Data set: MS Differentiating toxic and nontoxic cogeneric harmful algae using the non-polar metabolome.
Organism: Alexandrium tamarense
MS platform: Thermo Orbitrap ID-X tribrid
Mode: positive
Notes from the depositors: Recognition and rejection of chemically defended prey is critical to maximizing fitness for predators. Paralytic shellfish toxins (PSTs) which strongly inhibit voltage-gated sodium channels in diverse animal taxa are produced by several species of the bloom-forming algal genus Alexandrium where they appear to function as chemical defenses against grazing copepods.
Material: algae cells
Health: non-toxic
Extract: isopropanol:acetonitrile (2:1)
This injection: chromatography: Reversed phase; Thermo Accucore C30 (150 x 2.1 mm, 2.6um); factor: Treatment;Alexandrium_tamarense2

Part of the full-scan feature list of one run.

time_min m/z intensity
3.33 844.630 1.0e7
3.35 800.604 1.8e7
3.35 629.418 9.0e6
3.35 602.499 7.9e6
3.35 652.494 6.5e6
3.35 447.347 5.6e6
3.35 816.562 7.7e6
3.40 744.599 1.0e8
3.40 788.604 3.0e7
3.40 498.536 1.9e7
3.40 874.619 1.0e7
3.40 806.542 7.8e6
3.41 397.415 1.1e8
3.41 484.520 3.2e7
3.41 793.823 2.8e7
3.42 854.584 9.9e6
3.46 884.555 1.7e7
3.46 774.588 1.4e7
3.46 799.620 1.1e7
3.47 824.604 7.0e6
3.47 866.578 6.1e6
3.49 626.478 7.8e7
3.49 764.604 6.8e6
3.49 638.478 6.6e6
3.50 650.478 1.5e8
3.50 784.524 1.4e8
3.50 772.573 3.4e7
3.50 678.509 7.9e6
3.51 572.467 6.3e6
3.53 602.499 1.2e8
3.53 830.614 6.2e7
3.55 786.588 7.4e7
3.56 810.541 1.1e7
3.57 1094.683 1.0e7
3.59 730.583 2.9e8
3.59 807.574 9.7e6
3.60 814.619 1.4e9
3.61 900.560 7.7e6
3.62 774.588 8.4e7
3.62 626.478 5.6e7
3.62 840.635 5.6e6
3.63 867.594 1.3e7
3.63 742.547 1.2e7
3.64 752.567 2.0e7
3.64 531.408 8.8e6
3.66 714.588 2.5e7
3.67 564.429 1.8e7
3.67 795.573 1.1e7
3.67 680.525 8.8e6
3.67 592.461 7.5e6
3.68 652.494 1.5e8
3.68 657.449 1.3e7
3.69 750.588 3.2e7
3.69 664.494 1.6e7
3.71 676.494 2.7e8
3.71 681.449 2.4e7
3.73 704.525 1.8e7
3.73 1144.699 1.1e7
3.74 798.588 6.5e6
3.76 814.619 5.5e7
3.78 633.449 1.1e7
3.78 656.525 5.5e6
3.79 932.631 6.9e6
3.80 628.494 1.3e8
3.80 1070.683 8.3e6
3.80 822.585 7.3e6
3.84 800.604 2.5e9
3.84 1600.200 7.2e7
3.89 700.572 3.6e7
3.90 809.588 3.9e7
3.91 678.509 4.9e8
3.91 826.619 2.4e7
3.91 661.483 6.5e6
3.91 762.528 1.0e7
3.92 683.464 1.4e7
3.93 706.541 1.4e7
3.93 690.509 8.5e6
3.94 772.630 2.5e7
3.94 618.476 6.3e6
3.96 834.573 4.5e7
3.97 952.666 1.2e7
4.00 526.567 1.6e7
4.00 752.567 6.4e6
4.01 425.447 8.8e7
4.01 512.551 2.6e7
4.02 849.886 1.7e7
4.02 659.465 5.5e6
4.02 654.509 6.0e7
4.02 578.478 3.2e7
4.02 628.494 2.6e7
4.03 802.617 5.8e7
4.03 583.433 6.2e6
4.04 823.604 1.0e7
4.05 908.631 7.9e6
4.10 812.555 8.4e7
4.11 800.603 2.2e8
4.13 687.499 6.4e6
4.14 704.525 4.5e8
4.14 732.556 2.3e7
4.14 680.525 2.0e7
4.15 709.480 1.5e7
4.15 838.571 9.5e6
4.17 795.573 2.3e7
4.17 814.619 9.9e6
4.21 842.650 7.9e7
4.21 758.614 6.0e7
4.25 630.509 3.3e7
4.25 742.619 6.3e7
4.26 604.494 3.5e7
4.28 685.480 2.9e7
4.28 775.533 6.4e6
4.29 680.526 4.6e8
4.29 770.578 3.1e7
4.29 663.499 8.0e6
4.30 708.556 2.5e7
4.30 970.683 7.0e6
4.33 689.550 1.2e7
4.33 672.524 9.8e6
4.38 758.572 3.8e7
4.39 713.514 9.2e6
4.40 730.542 1.0e9
4.40 735.495 3.6e7
4.40 385.274 7.2e6
4.42 932.661 1.0e7
4.44 580.494 5.7e7
4.47 590.514 6.6e7
4.47 572.504 2.3e7
4.47 820.594 1.3e7
4.47 585.449 1.7e7
4.47 792.575 1.0e7
4.48 612.496 8.0e6
4.49 656.525 2.3e7
4.49 661.480 5.9e6
4.50 609.449 6.2e6
4.52 635.464 5.3e7
4.53 604.494 2.5e7
4.53 1247.940 7.9e6
4.54 828.635 2.9e8
4.54 595.472 5.7e6
4.55 682.540 8.3e6
4.56 630.509 3.9e8
4.56 728.604 2.1e8
4.56 613.483 1.2e7
4.56 605.497 9.8e6
4.56 285.242 8.2e6
4.59 658.540 1.0e7
4.60 746.578 2.5e7
4.60 736.609 8.1e6
4.60 610.184 5.6e6
4.61 751.533 5.8e6
4.63 656.525 1.4e7
4.65 756.556 7.6e6
4.67 632.525 9.8e6
4.68 732.556 4.7e7
4.68 760.588 7.5e6
4.69 737.512 8.0e6
4.71 604.530 1.4e7
4.71 586.519 5.5e6
4.72 1054.653 7.1e6
4.72 535.433 6.9e6
4.72 1047.877 5.7e6
4.79 453.478 6.7e7
4.79 540.583 2.1e7
4.79 554.598 1.3e7
4.79 880.666 8.5e6
4.79 905.949 7.1e6
4.80 682.541 1.3e8
4.80 606.509 4.9e7
4.80 687.496 1.7e7
4.80 611.465 1.2e7
4.80 710.572 6.3e6
4.80 806.591 6.1e6
4.81 920.698 7.8e6
4.84 479.494 6.0e6
4.85 750.559 8.2e7
4.85 764.574 7.0e7
4.85 632.525 5.9e7
4.85 680.481 3.7e7
4.85 663.454 2.3e7
4.85 1342.927 8.1e6
4.86 708.512 2.0e7
4.86 637.480 1.2e7
4.88 808.630 6.1e6
4.90 758.572 1.1e7
4.96 870.682 5.8e6
4.97 582.509 9.0e6
5.01 806.591 6.9e6
5.02 682.541 2.7e7
5.02 656.525 2.3e7
5.02 687.496 5.5e6
5.09 632.525 6.5e7
5.09 637.480 1.5e7
5.15 658.541 1.5e7
5.16 684.203 7.2e6
5.20 922.713 1.5e8
5.20 784.588 7.2e6
5.22 719.593 9.4e6
5.26 562.483 1.3e7
5.26 590.514 5.9e6
5.27 608.525 1.5e8
5.27 613.480 2.8e7
5.27 906.682 2.0e7
5.27 1203.971 1.1e7
5.27 591.498 7.7e6
5.27 633.557 7.0e6
5.27 573.488 6.1e6
5.31 909.537 6.6e7
5.31 891.527 1.1e7
5.31 996.642 8.5e6
5.31 908.530 5.7e6
5.32 634.541 2.1e7
5.35 818.591 9.6e6
5.38 289.216 1.3e7
5.38 760.588 1.0e7
5.39 526.519 2.2e7
5.40 663.495 4.3e7
5.40 856.666 1.8e7
5.40 756.635 1.2e7
5.40 1304.003 9.7e6
5.40 1299.047 7.6e6
5.41 658.541 5.9e8
5.41 641.514 1.4e7
5.41 313.274 1.3e7
5.41 623.504 7.2e6
5.42 925.532 2.4e7
5.42 686.572 1.4e7
5.45 774.609 9.4e6
5.46 667.530 7.9e6
5.47 684.557 3.5e8
5.49 689.511 2.6e7
5.50 712.588 1.3e7
5.51 810.603 5.8e7
5.52 610.483 5.8e6
5.57 818.591 1.3e7
5.61 1103.940 8.1e6
5.61 563.465 8.8e6
5.66 584.525 1.5e7
5.67 908.698 4.9e8
5.67 930.679 1.1e7
5.69 589.480 1.1e7
5.69 1155.971 8.3e6
5.71 481.509 2.3e7
5.71 710.572 2.0e7
5.72 568.614 7.0e6
5.73 660.556 3.0e7
5.73 634.541 1.1e7
5.73 665.512 6.2e6
5.73 988.724 5.6e6
5.76 939.548 2.8e7
5.81 1108.817 5.8e6
5.84 898.713 1.4e7
5.84 649.517 6.2e6
5.85 644.561 1.6e7
5.85 758.222 5.4e6
5.88 610.541 1.6e7
5.88 615.496 6.1e6
6.13 646.577 5.0e7
6.13 651.532 1.5e7
6.13 674.608 1.4e7
6.15 568.566 5.5e6
6.20 967.579 1.5e7
6.20 966.572 5.8e6
6.29 884.697 2.9e7
6.32 943.498 1.3e7
6.33 686.572 3.4e7
6.41 878.629 1.1e7
6.42 967.579 8.2e6
6.45 675.604 8.9e6
6.45 1160.003 7.6e6
6.46 591.496 9.1e6
6.46 701.619 6.7e6
6.47 586.541 8.8e6
6.48 1186.018 8.6e6
6.48 1181.063 6.9e6
6.49 612.556 5.5e7
6.49 617.512 1.6e7
6.49 509.540 1.3e7
6.49 577.519 7.8e6
6.49 1207.078 7.6e6
6.50 738.603 3.4e7
6.50 1212.034 1.1e7
6.53 926.745 2.9e8
6.54 890.666 4.3e7
6.54 764.619 1.1e7
6.54 662.572 7.0e6
6.58 880.645 5.4e7
6.59 698.608 1.8e7
6.61 916.724 1.4e7
6.61 986.802 1.1e7
6.61 1000.817 6.3e6
6.63 886.713 6.7e6
6.63 568.530 5.9e6
6.64 551.503 6.1e6
6.65 966.739 2.3e7
6.65 1036.818 1.4e7
6.65 1050.833 9.8e6
6.66 992.755 7.5e6
6.67 1094.754 3.6e7
6.67 878.687 7.8e6
6.68 830.630 6.6e6
6.70 882.661 5.7e7
6.70 906.661 4.8e7
6.70 884.668 1.1e7
6.73 912.729 8.0e8
6.73 887.569 2.0e7
6.74 934.711 7.6e6
6.75 866.708 9.6e6
6.76 936.786 5.5e6
6.76 903.564 1.1e7
6.77 882.661 1.1e8
6.77 1094.787 5.8e6
6.78 952.739 8.3e6
6.79 908.677 7.3e7
6.79 714.603 2.6e7
6.79 1016.770 9.6e6
6.79 832.645 7.3e6
6.79 880.703 6.2e6
6.79 978.755 5.6e6
6.79 960.707 5.4e6
6.80 932.676 2.8e8
6.80 1002.755 1.8e7
6.80 920.677 1.0e7
6.80 918.740 9.0e6
6.81 944.755 5.4e6
6.82 1144.802 3.6e7
6.82 854.745 9.0e6
6.83 887.568 1.7e7
6.83 906.719 1.3e7
6.83 930.719 1.1e7
6.84 1044.771 6.7e6
6.85 614.572 8.6e6
6.86 884.676 1.5e8
6.86 968.770 6.5e6
6.87 1122.785 2.3e7
6.87 954.755 1.1e7
6.88 934.692 2.8e8
6.88 1004.770 1.8e7
6.88 1018.786 9.9e6
6.89 922.692 8.4e6
6.89 962.723 5.7e6
6.90 832.645 8.0e7
6.90 902.724 7.5e6
6.90 858.661 7.4e6
6.90 882.719 6.7e6
6.90 1022.754 6.2e6
6.93 932.734 1.7e7
6.94 871.573 4.2e7
6.95 910.692 4.3e7
6.97 960.708 1.1e8
6.98 936.708 1.1e8
6.98 920.755 2.5e7
6.98 894.739 2.3e7
6.98 840.729 1.8e7
6.98 990.833 1.4e7
6.98 964.817 1.2e7
6.98 1004.849 8.6e6
6.98 948.708 7.5e6
6.98 1006.786 7.5e6
6.98 978.833 7.0e6
6.98 1054.297 6.4e6
6.99 834.661 8.7e7
6.99 904.739 7.9e6
6.99 626.608 7.9e6
6.99 860.676 8.1e6
7.00 958.750 1.1e7
7.01 832.703 6.8e6
7.02 782.666 9.5e6
7.02 796.682 6.4e6
7.02 712.588 5.9e6
7.03 858.661 1.1e7
7.04 912.708 7.1e7
7.04 886.692 7.0e7
7.04 1072.802 2.2e7
7.04 858.719 7.5e6
7.04 956.771 7.1e6
7.04 884.734 6.7e6
7.04 924.708 5.9e6
7.04 982.786 5.9e6
7.05 986.723 3.9e7
7.06 962.723 1.7e8
7.06 1032.802 1.1e7
7.06 610.613 9.6e6
7.06 974.723 9.4e6
7.06 1098.818 8.8e6
7.06 1046.817 6.1e6
7.06 934.750 6.0e6
7.08 1224.865 8.4e6
7.09 836.677 3.8e7
7.10 804.672 7.9e6
7.10 984.765 6.5e6
7.10 1128.316 6.2e6
7.11 888.707 7.0e7
7.11 958.786 7.8e6
7.11 972.802 5.5e6
7.12 938.723 1.8e8
7.12 1008.801 1.4e7
7.12 1022.817 7.9e6
7.12 1012.739 6.4e6
7.12 943.678 5.6e6
7.14 988.739 1.5e8
